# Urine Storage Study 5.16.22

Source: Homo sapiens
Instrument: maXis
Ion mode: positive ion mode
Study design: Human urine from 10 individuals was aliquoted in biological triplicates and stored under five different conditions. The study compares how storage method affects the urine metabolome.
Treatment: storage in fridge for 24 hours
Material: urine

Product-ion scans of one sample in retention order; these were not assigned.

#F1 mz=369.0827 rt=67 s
145.0283 7
177.0554 13
193.0502 100
194.0516 11
194.0816 5

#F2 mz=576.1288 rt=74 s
105.0337 7
174.0229 13
192.0324 18
210.0435 30
218.0128 31
228.0543 23
236.0241 53
237.0265 6
254.0342 100
255.0403 10
272.0442 32
327.1002 26
328.1041 6
339.0902 5
345.1124 23
353.0880 8
371.0951 8
383.0853 10
397.0698 38
398.0775 10
415.0819 68
416.0849 11

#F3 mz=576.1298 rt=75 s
174.0227 14
192.0352 26
210.0451 25
218.0128 24
228.0555 29
236.0233 49
254.0337 100
255.0369 6
272.0458 37
273.0473 5
309.0895 7
327.1044 20
328.1104 6
339.0943 6
345.1134 20
353.0814 5
371.0905 8
383.0833 9
397.0724 41
398.0743 8
415.0832 59
416.0844 15

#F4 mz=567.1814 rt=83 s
130.0492 9
259.0763 5
277.0876 11
287.0993 6
303.0738 100
304.0749 11
305.0760 6

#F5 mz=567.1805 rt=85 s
105.0329 5
130.0507 13
177.0541 6
259.0785 5
265.1176 23
277.0870 10
287.1028 15
295.1071 6
303.0764 100
304.0734 15
305.0849 5

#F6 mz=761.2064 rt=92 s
130.0495 7
232.9833 9
265.1176 13
287.1022 100
288.1017 16
309.0818 20

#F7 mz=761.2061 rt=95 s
232.9858 4
287.1005 100
288.1032 14
309.0816 19
310.0871 5

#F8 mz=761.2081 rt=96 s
232.9827 11
287.1000 100
288.1021 15
309.0837 22

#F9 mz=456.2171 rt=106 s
97.0670 6
115.0747 16
130.0484 4
175.0793 100
176.0821 12
177.0744 5
192.1051 20

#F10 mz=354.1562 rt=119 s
114.0656 5
121.0661 5
144.1023 4
151.0396 100
152.0421 11
163.0398 10
177.0524 4
178.0521 5
178.0870 10
179.0668 7
354.1541 14

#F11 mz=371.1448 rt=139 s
130.0633 4
147.0905 11
149.0588 15
149.1070 21
163.0386 11
177.0545 100
177.1017 14
178.0571 15
179.0648 6
193.0495 67
194.0530 7
195.0638 6
195.1134 9

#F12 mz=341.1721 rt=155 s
85.0293 19
136.0757 100
137.0793 10
141.0176 4
144.1018 7
147.0426 8
148.0757 4
150.0568 4
162.0555 18
164.0701 24
166.0867 7
168.0672 11
180.0673 15
264.0894 17
282.0959 19
341.1734 12

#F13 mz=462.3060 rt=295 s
141.0195 9
149.1322 7
189.1652 6
198.1869 7
212.2020 11
217.2045 5
226.2534 43
227.2567 11
228.2621 5
251.2041 6
268.2633 100
269.2666 31

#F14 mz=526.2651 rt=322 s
85.0300 7
141.0169 15
159.0305 8
191.1057 41
205.1225 42
217.1221 15
231.1376 4
245.1531 14
246.1555 5
287.1992 100
288.2080 26
297.1826 9
327.2033 6
355.1802 4
463.2391 26
464.2377 13

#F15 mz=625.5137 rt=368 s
477.9879 4
540.0054 15
558.0157 5
622.0286 100
623.0307 35

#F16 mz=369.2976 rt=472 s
368.4272 11
369.2985 100
369.4274 4

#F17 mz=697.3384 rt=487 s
337.0233 9
393.0864 15
525.1810 23
526.1843 7
581.2429 100
582.2465 31
583.2484 6
637.3055 79
638.3085 30
639.3131 6
659.2865 38
660.2916 10

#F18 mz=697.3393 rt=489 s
337.0216 11
393.0874 23
394.0965 4
525.1778 24
526.1824 5
581.2432 100
582.2461 37
583.2510 5
637.3062 67
638.3086 26
639.3088 7
659.2875 38
660.2904 8

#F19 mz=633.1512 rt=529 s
74.0460 3
123.0803 3
181.0824 3
207.0349 4
223.0613 7
225.0424 5
227.0405 3
285.0124 5
287.0071 6
299.0632 11
300.0660 5
301.0593 10
302.0665 3
355.0714 8
356.0707 7
357.0682 14
358.0632 6
359.0287 4
361.0267 4
371.0994 3
631.4753 4
633.1500 100

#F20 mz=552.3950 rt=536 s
89.0619 9
133.0848 21
144.0758 6
166.0932 4
177.1078 4
195.0995 4
197.0818 4
279.1591 5
365.1608 4
378.2247 5
421.2377 4
550.6286 100

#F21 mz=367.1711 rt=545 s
324.3289 100
365.1928 34

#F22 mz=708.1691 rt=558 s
209.0726 3
223.0664 4
225.0559 4
227.0404 3
237.1050 4
299.0614 4
300.0593 4
301.0578 4
356.0719 8
357.0682 14
358.0731 9
359.0286 7
359.0714 5
361.0334 5
373.0960 3
375.0769 3
421.2235 3
431.0832 3
432.0923 3
708.1702 100

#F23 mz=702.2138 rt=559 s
123.0423 14
149.0447 8
167.0547 14
223.0639 55
225.0448 16
281.0503 20
285.0096 42
287.0092 9
299.0605 58
301.0544 9
341.0147 12
355.0691 100
356.0717 33
357.0678 19
359.0314 54
360.0276 19
361.0314 15
371.1028 24
372.0976 8
429.0892 11
430.0920 11
445.1187 10

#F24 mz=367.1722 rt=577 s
123.0386 59
151.0364 57
181.0827 89
183.0614 68
284.2962 96
324.3243 100

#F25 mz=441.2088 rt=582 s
89.0608 41
114.0664 54
121.0658 32
123.0416 100
165.0923 50
179.1080 35
181.0896 52
197.0784 48
209.0766 53
237.1111 68
315.1256 28
439.2047 38

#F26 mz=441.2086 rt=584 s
114.0629 46
121.0641 47
123.0420 44
165.0898 47
177.0892 48
181.0830 37
193.0844 48
209.0790 100
221.1130 38
265.1387 40
267.1199 46
293.1399 83
295.1556 62
439.5062 40

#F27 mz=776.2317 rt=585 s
73.0472 7
137.0580 8
167.0582 9
223.0630 28
271.1161 7
281.0496 20
285.0097 20
297.0821 10
299.0621 30
300.0583 17
341.0156 17
355.0725 100
356.0699 24
357.0688 24
359.0297 36
360.0290 8
371.1062 21
372.0999 10
373.0910 7
415.0381 6
429.0866 31
773.6582 7

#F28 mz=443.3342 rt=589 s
114.0665 7
121.0657 7
123.0409 14
149.0226 4
165.0926 12
181.0866 7
183.0611 4
255.1265 8
295.1504 5
315.1820 6
443.3350 100

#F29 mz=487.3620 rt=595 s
114.0646 6
121.0639 8
123.0429 14
133.0829 6
223.1015 5
253.1429 5
259.1339 5
277.2155 7
487.3605 100

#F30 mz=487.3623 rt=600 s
123.0436 14
133.0880 6
165.0928 6
177.0894 5
183.0619 5
209.0822 7
237.1105 5
255.1203 6
485.2363 5
485.3402 5
487.3608 100
